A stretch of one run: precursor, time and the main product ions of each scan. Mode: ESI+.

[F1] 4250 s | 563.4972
  121.065 10
  123.111 15
  135.062 27
  137.104 14
  149.102 20
  151.137 12
  163.070 11
  165.155 7
  177.141 6
  191.142 8
  205.198 6
  221.257 8
  225.179 22
  233.193 21
  237.193 11
  239.158 51
  247.210 14
  251.190 100
  265.212 46
  279.281 16
  281.283 11
  289.259 26
  297.325 7
  299.300 13
  307.317 78
  313.307 51
  321.338 11
  327.381 9

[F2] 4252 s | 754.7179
  443.295 38
  474.308 14
  531.460 18
  567.514 15
  595.431 25
  654.723 26
  718.815 32
  722.572 25
  737.055 62
  737.724 100
  739.124 13
  747.115 49

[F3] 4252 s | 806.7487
  360.141 18
  476.253 19
  524.750 11
  550.393 78
  554.335 67
  578.593 41
  580.278 37
  598.879 25
  666.648 19
  682.611 48
  748.528 28
  749.228 34
  764.740 19
  775.039 26
  789.228 100
  798.198 19

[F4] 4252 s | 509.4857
  99.020 5
  109.136 9
  123.127 10
  137.132 8
  141.157 20
  151.138 4
  155.091 34
  169.153 21
  183.193 9
  193.218 5
  207.223 6
  211.176 17
  220.257 3
  225.215 48
  229.092 6
  253.229 10
  281.292 100
  297.273 3
  315.175 3
  377.355 6
  397.193 6
  411.744 6
  448.842 8
  451.092 47
  491.127 41
  492.315 7

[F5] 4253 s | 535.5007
  93.069 4
  95.084 31
  97.100 100
  107.085 4
  109.100 26
  111.115 51
  121.100 14
  123.115 16
  125.131 8
  135.115 13
  137.131 8
  149.130 4
  163.146 3
  211.203 6
  219.208 5
  237.217 9
  295.261 5
  535.507 32

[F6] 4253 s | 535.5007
  99.109 10
  121.056 14
  135.087 31
  141.094 7
  151.193 10
  155.190 10
  163.097 17
  165.111 12
  167.082 7
  169.182 12
  177.111 8
  178.895 6
  209.140 15
  211.204 13
  223.192 8
  225.239 34
  229.273 14
  237.181 10
  263.302 29
  269.327 20
  281.237 51
  289.351 67
  295.266 17
  300.075 6
  307.329 100
  339.115 9
  477.117 7
  517.793 19

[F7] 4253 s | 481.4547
  111.119 3
  113.078 17
  123.016 12
  137.082 8
  141.042 29
  155.173 17
  169.171 30
  179.141 5
  183.095 30
  197.212 12
  207.175 8
  208.063 3
  225.221 100
  241.283 19
  257.192 5
  263.211 25
  281.318 73
  282.141 3
  291.328 4
  297.210 18
  309.242 5
  417.436 5
  423.408 4
  429.522 6
  434.764 3
  463.468 23
  464.288 9

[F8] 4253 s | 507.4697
  95.084 32
  97.100 100
  107.084 4
  109.100 25
  111.115 57
  121.099 6
  123.115 12
  125.131 11
  135.114 8
  149.130 3
  163.146 4
  183.172 9
  241.211 4
  265.250 4
  507.470 77

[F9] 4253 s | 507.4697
  109.072 18
  121.131 20
  123.141 13
  135.061 17
  137.169 7
  149.161 21
  151.103 5
  165.208 8
  169.105 10
  179.189 7
  183.162 8
  191.150 19
  193.224 8
  197.251 7
  207.260 6
  209.236 5
  219.229 9
  225.194 31
  237.262 6
  241.297 11
  247.311 5
  265.198 8
  279.291 5
  281.287 14
  289.290 45
  307.279 100
  489.399 6
  507.473 27

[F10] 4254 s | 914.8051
  93.069 7
  95.084 35
  97.100 14
  107.084 7
  109.100 26
  111.116 8
  121.100 21
  123.115 15
  135.115 19
  137.131 7
  147.115 5
  149.131 12
  151.146 4
  163.146 7
  184.071 11
  247.239 6
  263.233 11
  265.249 21
  279.264 11
  339.286 7
  587.495 8
  589.510 19
  601.511 63
  603.526 15
  615.526 100
  617.542 61
  629.542 21
  643.557 4

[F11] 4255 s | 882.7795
  95.084 6
  109.100 5
  121.100 4
  184.071 100
  185.074 12
  189.162 3
  203.177 5
  217.192 4
  289.248 3
  297.254 4
  313.270 8
  315.264 23
  371.291 4
  551.496 8
  553.492 4
  599.496 4
  627.525 11

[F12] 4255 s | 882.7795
  239.280 5
  257.250 6
  313.208 31
  315.364 10
  367.338 4
  475.553 5
  509.515 6
  515.485 5
  523.760 6
  543.632 11
  545.526 14
  551.653 45
  553.602 10
  571.485 10
  577.491 8
  579.831 9
  599.668 46
  600.613 5
  601.670 47
  603.736 12
  627.619 100
  645.728 11
  771.899 9
  773.777 5
  825.683 8
  848.116 11
  865.921 97
  867.012 14

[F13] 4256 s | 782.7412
  184.151 18
  392.369 26
  429.495 9
  446.534 13
  460.794 11
  509.611 79
  521.688 11
  523.534 87
  537.613 72
  541.443 12
  547.399 12
  565.880 22
  577.536 18
  588.463 22
  599.734 33
  600.532 15
  642.682 18
  670.614 20
  682.536 17
  719.713 14
  722.583 20
  723.630 50
  740.836 20
  750.746 11
  752.900 15
  764.789 59
  765.854 100
  766.869 17

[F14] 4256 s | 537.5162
  95.084 100
  96.088 8
  97.100 64
  99.116 8
  109.100 66
  111.116 28
  121.099 9
  123.115 39
  135.114 6
  137.131 24
  149.043 17
  151.145 8
  211.202 7
  225.219 9
  239.233 36
  257.243 9
  281.048 9
  281.293 10
  282.048 9
  282.275 60
  297.274 17
  299.056 11
  299.302 18
  300.057 17
  345.967 7
  399.303 7
  414.387 6
  416.029 10

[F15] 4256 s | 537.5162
  111.114 2
  125.105 3
  127.140 2
  141.173 4
  151.180 2
  155.129 7
  169.206 6
  211.256 5
  221.202 4
  225.233 18
  239.235 14
  253.309 3
  263.276 7
  281.222 22
  282.264 3
  283.218 3
  297.274 10
  308.203 2
  314.161 2
  329.228 2
  356.259 1
  415.188 2
  491.187 2
  492.332 1
  519.416 5
  520.599 3
  527.358 1
  537.520 100

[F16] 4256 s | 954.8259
  91.053 37
  92.056 10
  93.069 45
  95.084 100
  96.088 19
  97.100 25
  105.069 42
  107.084 32
  109.100 42
  110.104 12
  111.115 14
  117.068 15
  119.084 30
  121.100 64
  122.103 15
  123.115 23
  131.084 17
  133.099 26
  135.115 40
  136.118 14
  145.100 12
  147.114 14
  149.131 20
  184.071 10
  265.250 12
  604.531 11
  654.541 10
  655.554 11

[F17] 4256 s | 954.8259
  603.604 8
  604.570 18
  605.587 16
  627.633 3
  653.597 7
  654.588 24
  655.607 25
  919.851 5
  936.930 24
  937.864 100

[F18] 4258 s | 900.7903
  551.510 26
  575.582 4
  577.562 68
  579.554 21
  599.586 14
  601.577 29
  603.642 18
  605.657 7
  627.528 37
  629.651 4
  631.670 4
  655.672 4
  865.841 10
  883.814 100

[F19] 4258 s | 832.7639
  183.945 18
  268.176 44
  446.515 22
  580.732 31
  799.537 23
  815.323 100

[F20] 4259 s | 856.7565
  184.074 33
  185.041 4
  377.110 3
  553.789 3
  573.638 15
  574.592 34
  575.710 29
  578.722 5
  579.569 7
  599.581 20
  600.564 77
  601.648 100
  629.021 4
  629.722 5
  839.807 6

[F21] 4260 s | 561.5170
  93.069 8
  95.084 53
  97.100 100
  107.084 8
  109.100 32
  111.115 46
  121.100 19
  123.115 19
  125.131 7
  133.098 3
  135.115 19
  137.131 9
  147.114 3
  149.130 7
  151.147 3
  163.145 4
  219.208 4
  237.217 7
  263.232 8
  561.525 10

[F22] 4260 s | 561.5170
  121.082 17
  135.112 16
  137.095 7
  149.102 24
  155.134 8
  163.110 8
  165.120 13
  177.129 10
  191.131 11
  193.147 12
  205.204 10
  207.188 8
  219.270 9
  225.197 17
  237.251 21
  245.216 15
  249.240 12
  279.316 8
  281.295 33
  289.321 52
  295.347 10
  305.328 18
  307.332 100
  319.307 30
  321.210 27
  325.237 12
  339.256 10
  543.783 17

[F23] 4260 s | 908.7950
  95.084 27
  97.100 10
  109.100 19
  121.099 17
  123.115 12
  131.084 9
  133.099 11
  135.115 10
  145.099 9
  184.071 49
  189.161 14
  201.161 9
  203.176 28
  217.192 17
  287.233 20
  297.254 16
  313.248 20
  313.270 19
  315.264 100
  339.285 18
  341.300 10
  371.290 15
  553.492 9
  577.510 34
  605.535 12
  625.508 14
  627.524 22
  653.541 26

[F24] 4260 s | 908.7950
  287.207 17
  313.247 10
  315.211 19
  339.269 5
  341.370 5
  371.360 18
  551.571 11
  575.523 5
  577.570 61
  579.684 18
  597.581 7
  599.647 8
  605.648 13
  625.607 41
  626.720 27
  627.698 54
  629.689 5
  635.762 5
  645.666 5
  653.651 80
  655.683 10
  669.597 11
  671.746 5
  783.853 6
  797.964 5
  825.856 9
  891.825 100
  892.884 19

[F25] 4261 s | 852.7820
  95.084 25
  96.088 5
  97.100 8
  109.100 14
  110.103 6
  121.099 4
  123.115 9
  124.119 4
  135.116 3
  137.130 6
  184.071 9
  239.235 12
  240.236 10
  265.250 5
  266.252 6
  524.464 4
  550.482 6
  551.494 20
  552.499 58
  553.503 56
  577.512 23
  578.514 95
  579.517 100
  606.543 5
  607.547 7
  610.907 4

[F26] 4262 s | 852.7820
  550.516 4
  551.553 23
  552.534 63
  553.521 66
  577.598 25
  578.575 87
  579.562 100
  606.690 4
  607.697 6
  835.805 22

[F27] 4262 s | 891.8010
  95.084 21
  137.130 19
  152.970 16
  184.070 100
  312.100 18
  313.247 43
  314.250 27
  322.272 19
  385.196 20
  426.895 22
  527.465 20
  589.482 20
  655.039 17
  753.936 20

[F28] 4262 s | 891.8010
  311.244 19
  314.260 14
  561.719 49
  562.661 95
  563.710 23
  564.586 12
  575.591 17
  576.750 19
  586.917 16
  588.614 12
  590.658 14
  609.633 27
  610.633 43
  611.627 43
  612.572 70
  613.556 12
  631.603 13
  636.711 12
  637.554 28
  649.756 31
  650.586 100
  651.656 15
  652.629 56
  668.684 11
  710.933 16
  808.825 19
  818.937 12
  874.813 38

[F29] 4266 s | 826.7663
  184.070 100
  247.845 4
  503.840 4
  524.840 4
  551.492 5
  552.500 12
  553.502 16
  577.462 5
  642.071 4

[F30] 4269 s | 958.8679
  522.590 10
  552.552 10
  577.474 19
  578.672 20
  621.876 17
  625.646 23
  627.729 46
  628.698 26
  647.481 51
  648.967 16
  649.721 31
  652.449 10
  653.612 48
  654.574 36
  673.517 48
  674.703 14
  675.671 95
  676.654 81
  681.273 13
  682.514 25
  702.669 36
  703.645 13
  763.068 13
  806.924 12
  917.309 15
  937.072 15
  940.706 100
  941.713 37

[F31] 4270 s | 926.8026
  91.053 23
  93.069 11
  95.084 31
  97.100 13
  105.069 21
  107.084 11
  109.100 22
  117.068 11
  119.084 28
  121.100 21
  123.115 12
  131.084 19
  133.100 23
  135.115 12
  145.099 10
  147.115 12
  171.114 12
  175.146 9
  185.130 10
  203.177 58
  265.249 13
  269.222 24
  287.233 15
  339.285 34
  341.301 37
  605.542 100
  625.510 27
  627.526 22

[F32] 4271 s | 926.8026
  269.154 5
  287.321 7
  577.948 3
  579.599 10
  605.631 100
  625.596 24
  627.705 19
  660.708 5
  868.999 3
  909.016 5
  909.927 63

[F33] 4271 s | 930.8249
  95.084 39
  97.100 18
  107.084 7
  109.100 29
  111.115 12
  121.099 19
  123.115 15
  135.115 15
  140.089 8
  149.130 15
  163.146 10
  184.071 27
  265.251 29
  266.254 8
  292.270 9
  358.724 8
  520.745 9
  533.808 8
  601.515 14
  602.516 27
  603.517 38
  604.530 31
  605.529 32
  629.551 22
  630.545 72
  631.548 100
  632.556 20
  633.568 19

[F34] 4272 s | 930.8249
  601.561 8
  602.572 20
  603.609 28
  604.592 20
  605.606 24
  627.586 3
  629.599 17
  630.611 66
  631.609 74
  632.665 14
  633.617 14
  647.594 3
  649.548 4
  895.856 11
  912.870 9
  913.876 100

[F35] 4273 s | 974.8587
  306.086 32
  327.979 43
  424.192 24
  437.225 72
  438.351 24
  464.292 34
  467.678 26
  548.448 30
  603.625 24
  605.670 33
  613.624 23
  622.398 25
  650.538 25
  670.453 46
  680.653 31
  716.500 26
  718.538 39
  804.793 44
  860.745 80
  887.008 57
  911.426 41
  913.883 39
  914.494 28
  930.960 42
  937.646 41
  948.230 25
  955.909 90
  956.981 100

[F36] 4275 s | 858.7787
  93.069 5
  95.084 48
  97.100 28
  107.084 7
  109.100 36
  111.115 14
  121.099 18
  123.115 21
  125.094 4
  125.131 5
  135.115 21
  137.131 12
  149.130 10
  151.146 4
  163.145 6
  165.161 4
  184.071 100
  185.074 23
  186.075 13
  239.233 9
  247.239 7
  265.248 9
  313.269 18
  339.285 5
  511.479 10
  529.490 31
  577.510 15
  603.526 34

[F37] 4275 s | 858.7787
  529.549 16
  547.672 3
  549.694 4
  575.540 8
  577.640 37
  579.758 4
  603.596 100
  841.818 21

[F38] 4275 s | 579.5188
  93.069 9
  95.084 100
  96.088 21
  97.100 42
  98.103 10
  107.084 9
  109.100 67
  110.103 17
  111.116 18
  121.100 28
  122.103 11
  123.115 33
  124.119 8
  135.115 27
  136.119 11
  137.131 15
  149.131 14
  150.134 6
  151.146 8
  163.146 5
  165.162 7
  239.234 14
  240.237 8
  247.239 7
  248.242 8
  265.249 13
  266.253 13
  579.522 61

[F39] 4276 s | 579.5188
  123.150 9
  135.102 13
  137.081 19
  137.882 8
  151.163 11
  163.188 9
  166.135 5
  205.236 5
  215.241 7
  239.218 100
  240.237 28
  248.249 22
  249.296 6
  265.319 75
  266.201 65
  267.289 30
  304.316 7
  313.372 13
  314.272 15
  319.392 6
  321.382 22
  322.337 22
  323.320 12
  504.565 16
  522.620 15
  523.603 9
  561.518 5

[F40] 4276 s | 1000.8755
  363.161 14
  424.047 16
  437.278 15
  574.441 21
  579.927 12
  671.664 16
  672.407 22
  695.655 14
  717.787 21
  718.592 32
  726.769 14
  744.700 19
  857.060 16
  878.760 12
  909.765 15
  912.995 34
  915.284 17
  941.383 16
  942.227 39
  943.030 12
  959.408 16
  964.955 23
  974.320 14
  982.201 53
  983.030 100
  984.143 12
  986.073 17
  991.534 12

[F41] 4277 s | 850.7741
  549.517 22
  551.537 79
  577.532 100
  579.582 15
  605.679 7
  833.825 12

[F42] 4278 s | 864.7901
  95.084 27
  97.100 13
  109.100 18
  111.115 7
  121.100 5
  123.115 13
  135.115 5
  137.131 7
  149.130 3
  151.146 4
  239.233 12
  247.239 5
  265.249 14
  313.269 3
  537.479 6
  563.495 8
  565.511 100
  577.510 92
  591.525 82
  605.541 12

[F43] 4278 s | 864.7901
  202.942 52
  583.754 100
  586.583 74
  773.931 99
  837.020 94
  847.128 80
  859.276 41

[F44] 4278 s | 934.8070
  589.633 48
  599.664 4
  600.515 7
  602.683 6
  603.514 3
  613.684 3
  623.545 51
  624.592 18
  625.592 22
  626.598 23
  627.774 6
  629.601 10
  630.809 3
  632.743 4
  635.675 11
  648.644 4
  649.660 5
  651.569 100
  652.676 60
  653.566 37
  654.633 18
  661.942 4
  677.712 12
  679.571 4
  917.700 26
  918.375 4

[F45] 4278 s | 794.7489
  184.038 31
  367.285 17
  467.454 38
  521.577 48
  523.582 30
  549.572 51
  553.522 24
  558.572 28
  566.498 17
  577.512 69
  601.255 17
  614.797 27
  648.765 38
  669.185 36
  670.632 54
  695.814 17
  703.778 23
  710.933 39
  720.788 31
  724.642 28
  735.670 28
  738.880 21
  750.950 28
  758.436 24
  766.548 16
  776.847 100
  777.552 44
  790.736 17

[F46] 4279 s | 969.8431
  341.338 8
  417.179 7
  460.515 7
  579.606 9
  609.917 7
  621.866 8
  643.845 7
  671.546 9
  686.624 12
  699.616 7
  713.146 10
  729.407 8
  802.713 16
  819.670 8
  890.871 10
  894.184 8
  908.994 12
  910.412 9
  911.200 8
  912.766 26
  914.008 14
  927.745 7
  939.109 16
  942.183 18
  951.060 91
  951.954 100
  952.993 20
  966.927 7

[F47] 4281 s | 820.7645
  184.062 22
  448.426 13
  452.525 12
  478.348 10
  524.520 15
  547.253 12
  549.605 100
  564.739 17
  603.644 14
  606.919 11
  608.517 16
  616.749 12
  635.366 9
  637.547 22
  674.891 25
  676.202 40
  696.797 38
  726.300 12
  742.947 25
  751.035 13
  760.712 10
  761.650 17
  784.993 25
  789.151 63
  790.985 42
  802.789 64
  803.925 31
  807.885 11

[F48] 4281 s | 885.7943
  95.084 100
  97.100 47
  109.100 71
  111.116 23
  121.100 33
  123.115 41
  135.115 31
  137.131 25
  149.130 19
  151.146 18
  163.146 12
  165.162 10
  177.161 10
  184.071 64
  185.074 9
  239.233 10
  265.249 15
  289.249 14
  313.269 30
  341.301 29
  527.474 53
  529.489 16
  545.485 87
  555.505 45
  573.516 69
  601.510 48
  603.527 29
  629.542 47

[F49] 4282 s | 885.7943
  313.313 4
  527.610 23
  545.555 13
  547.489 5
  555.621 21
  573.656 10
  575.657 5
  577.574 4
  589.779 4
  601.535 100
  602.670 8
  603.606 70
  605.733 3
  617.670 5
  619.581 4
  629.599 79
  631.384 4
  657.698 5
  787.770 5
  867.864 59
  868.888 8

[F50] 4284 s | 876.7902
  95.084 22
  97.100 11
  109.100 16
  111.115 4
  121.099 10
  123.115 10
  135.115 11
  137.131 7
  149.130 6
  239.233 11
  247.239 6
  263.233 4
  265.249 15
  267.265 4
  313.269 12
  339.284 5
  551.496 10
  575.495 39
  577.510 100
  579.526 35
  603.525 71
  605.542 12

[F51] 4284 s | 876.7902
  549.497 3
  551.582 19
  575.597 47
  577.584 100
  579.622 42
  603.605 65
  605.602 13
  859.860 16

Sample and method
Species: Homo sapiens
Mass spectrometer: LTQ Orbitrap Velos
Study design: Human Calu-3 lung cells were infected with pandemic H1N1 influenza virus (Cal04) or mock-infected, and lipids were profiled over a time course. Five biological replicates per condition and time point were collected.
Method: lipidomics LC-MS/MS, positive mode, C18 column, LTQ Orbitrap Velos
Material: cultured lung cells, lipid extract
Time: 48 h
Extract: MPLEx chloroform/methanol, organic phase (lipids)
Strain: Calu-3
Treatment: pandemic H1N1 influenza virus (Cal04)
Data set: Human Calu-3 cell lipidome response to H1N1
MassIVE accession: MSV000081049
